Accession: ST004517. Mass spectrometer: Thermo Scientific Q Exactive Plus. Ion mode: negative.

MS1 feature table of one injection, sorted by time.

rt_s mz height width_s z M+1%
455 239.056 9.2e5 4 1 11
457 723.402 1.5e6 3 1 33
461 323.162 2.1e6 3 1 17
467 767.451 1.6e6 3 1 39
470 112.986 9.6e5 5 - -
473 112.986 9.1e5 3 - -
477 811.478 1.8e6 3 1 39
478 144.046 3.6e6 4 1 10
480 315.124 1.9e6 3 1 20
483 283.068 2.1e6 3 1 8
486 855.530 1.7e6 3 1 41
493 329.103 1.3e7 3 1 21
493 165.056 3.6e6 3 1 10
493 392.099 2.8e6 3 1 19
493 187.098 6.0e6 4 1 9
495 899.559 1.8e6 3 1 43
500 245.140 1.4e6 4 1 11
503 343.082 3.4e6 3 1 21
504 943.570 1.7e6 4 1 46
507 337.177 1.0e6 3 1 18
511 987.598 1.5e6 3 1 47
512 329.103 3.6e6 3 1 20
512 165.056 1.6e6 4 1 9
516 337.177 1.0e6 3 1 17
519 1031.626 1.2e6 3 1 49
521 389.124 1.3e6 3 1 22
522 271.192 1.0e6 4 1 16
526 317.151 1.3e6 3 1 18
526 1075.634 1.1e6 3 1 52
533 389.124 1.8e6 3 1 21
533 1119.661 9.1e5 4 1 54
536 243.124 2.2e6 3 1 13
536 297.098 1.7e6 3 1 15
537 283.119 5.7e6 6 1 15
539 1163.688 8.7e5 3 1 56
542 317.151 1.7e6 3 1 18
548 489.322 1.3e6 3 1 30
550 319.166 1.2e7 4 1 19
550 382.162 9.9e5 4 1 17
554 607.261 9.0e5 3 1 31
